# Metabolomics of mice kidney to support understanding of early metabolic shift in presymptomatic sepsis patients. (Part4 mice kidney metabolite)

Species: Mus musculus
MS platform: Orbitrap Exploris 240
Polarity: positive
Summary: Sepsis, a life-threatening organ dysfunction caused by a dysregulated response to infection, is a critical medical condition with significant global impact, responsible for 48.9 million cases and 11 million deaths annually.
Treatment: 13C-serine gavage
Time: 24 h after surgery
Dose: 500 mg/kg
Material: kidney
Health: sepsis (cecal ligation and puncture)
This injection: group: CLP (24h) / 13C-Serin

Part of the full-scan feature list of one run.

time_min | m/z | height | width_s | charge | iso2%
2.86 | 132.065 | 1.4e5 | 6 | - | -
2.87 | 85.028 | 5.2e5 | 5 | 1 | -
2.87 | 97.028 | 2.0e5 | 6 | 1 | -
2.87 | 69.033 | 1.8e5 | 5 | - | -
2.87 | 87.044 | 1.4e5 | 7 | - | -
2.89 | 248.124 | 2.5e5 | 7 | 1 | -
2.95 | 192.159 | 2.0e5 | 4 | 1 | -
2.95 | 239.103 | 2.0e5 | 5 | 1 | -
3.02 | 166.086 | 2.9e5 | 5 | - | -
3.06 | 247.129 | 1.4e6 | 5 | 1 | 2
3.06 | 210.124 | 1.8e5 | 5 | 1 | -
3.10 | 72.081 | 4.3e5 | 5 | 1 | -
3.12 | 204.087 | 5.6e5 | 5 | 1 | -
3.12 | 176.972 | 2.2e5 | 148 | - | -
3.12 | 186.076 | 2.1e5 | 5 | 1 | -
3.18 | 212.113 | 5.4e5 | 5 | 1 | -
3.18 | 163.060 | 3.6e5 | 5 | 1 | -
3.18 | 217.068 | 3.4e5 | 5 | 1 | -
3.26 | 130.086 | 1.7e5 | 8 | 1 | -
3.27 | 306.160 | 3.9e5 | 5 | 1 | 5
3.32 | 191.103 | 5.2e5 | 5 | 1 | -
3.36 | 112.050 | 3.6e5 | 5 | 1 | -
3.36 | 278.117 | 2.5e5 | 6 | 1 | 5
3.36 | 244.093 | 2.0e5 | 5 | 1 | -
3.38 | 251.106 | 3.2e5 | 6 | 1 | 4
3.51 | 246.145 | 5.2e5 | 6 | 1 | -
3.53 | 201.087 | 2.8e5 | 5 | 1 | -
3.56 | 72.081 | 2.1e5 | 6 | - | -
3.56 | 205.118 | 1.7e5 | 5 | 1 | -
3.57 | 175.108 | 5.7e5 | 5 | 1 | 2
3.58 | 107.070 | 3.6e5 | 6 | 1 | -
3.58 | 89.060 | 2.2e5 | 6 | - | -
3.62 | 89.964 | 8.5e5 | 103 | - | -
3.62 | 135.969 | 4.1e5 | 92 | - | -
3.62 | 264.873 | 3.0e5 | 71 | - | -
3.62 | 263.889 | 2.2e5 | 82 | - | -
3.62 | 221.113 | 2.0e5 | 5 | - | -
3.65 | 136.062 | 2.9e5 | 2 | - | -
3.70 | 136.062 | 1.5e6 | 5 | 1 | 1
3.70 | 177.956 | 1.6e5 | 125 | - | -
3.71 | 317.193 | 1.9e5 | 6 | 1 | -
3.73 | 80.049 | 4.6e5 | 58 | - | -
3.77 | 86.096 | 1.7e5 | 4 | - | -
3.79 | 246.145 | 9.9e5 | 6 | 1 | -
3.80 | 87.044 | 2.4e5 | 6 | - | -
3.82 | 116.107 | 1.6e5 | 2 | - | -
3.83 | 351.159 | 1.8e5 | 6 | 1 | -
3.84 | 232.027 | 5.1e5 | 5 | 1 | 9
3.84 | 69.070 | 3.8e5 | 5 | 1 | -
3.84 | 73.969 | 2.9e5 | 74 | - | -
3.84 | 447.203 | 2.2e5 | 3 | - | -
3.87 | 116.107 | 5.8e5 | 5 | 1 | -
3.88 | 247.140 | 2.9e5 | 6 | 1 | -
3.92 | 218.139 | 1.3e6 | 6 | 1 | 1
3.97 | 232.129 | 2.0e5 | 6 | 1 | -
4.00 | 290.182 | 2.2e5 | 6 | 1 | -
4.04 | 189.123 | 1.1e6 | 5 | 1 | -
4.04 | 242.089 | 6.0e5 | 6 | 1 | 8
4.04 | 477.391 | 2.0e5 | 4 | - | -
4.04 | 337.242 | 1.4e5 | 4 | - | -
4.05 | 95.153 | 1.3e6 | 5 | 1 | 2
4.05 | 80.049 | 4.6e5 | 12 | - | -
4.05 | 191.103 | 3.6e5 | 5 | 1 | -
4.07 | 140.152 | 2.7e5 | 6 | - | -
4.07 | 94.147 | 1.8e5 | 6 | - | -
4.12 | 150.055 | 1.3e6 | 6 | 1 | -
4.12 | 168.065 | 1.1e6 | 7 | 1 | -
4.12 | 118.086 | 1.1e6 | 32 | - | -
4.12 | 69.045 | 5.1e5 | 93 | 1 | -
4.18 | 89.964 | 4.9e5 | 6 | - | -
4.18 | 73.969 | 3.0e5 | 8 | - | -
4.19 | 232.027 | 1.3e6 | 6 | 1 | 8
4.19 | 448.210 | 7.3e5 | 5 | 1 | 5
4.19 | 317.116 | 6.4e5 | 5 | 1 | 19
4.19 | 447.202 | 5.7e5 | 6 | - | -
4.19 | 363.121 | 3.7e5 | 5 | 1 | -
4.19 | 578.297 | 3.6e5 | 5 | 1 | -
4.19 | 763.311 | 3.1e5 | 5 | - | -
4.19 | 502.130 | 3.0e5 | 5 | 2 | -
4.19 | 764.317 | 2.5e5 | 5 | 1 | 14
4.19 | 154.084 | 2.2e5 | 5 | - | -
4.19 | 894.406 | 1.9e5 | 4 | 1 | -
4.19 | 475.169 | 1.9e5 | 4 | 2 | -
4.19 | 474.667 | 1.8e5 | 5 | - | -
4.19 | 633.224 | 1.7e5 | 5 | 1 | 22
4.20 | 277.024 | 1.4e5 | 7 | - | -
4.24 | 345.224 | 3.7e5 | 6 | 1 | -
4.25 | 221.095 | 3.6e5 | 5 | 1 | -
4.25 | 260.160 | 2.7e5 | 3 | - | -
4.25 | 237.090 | 2.3e5 | 5 | - | -
4.25 | 162.956 | 2.0e5 | 115 | - | -
4.26 | 73.969 | 2.7e5 | 5 | - | -
4.26 | 265.112 | 1.8e5 | 4 | - | -
4.26 | 118.966 | 1.6e5 | 29 | - | -
4.27 | 74.096 | 4.6e5 | 5 | - | -
4.27 | 143.081 | 2.5e5 | 3 | - | -
4.27 | 246.079 | 2.1e5 | 3 | - | -
4.28 | 268.141 | 7.1e5 | 5 | 1 | -
4.28 | 69.045 | 4.7e5 | 7 | - | -
4.28 | 254.139 | 1.6e5 | 4 | - | -
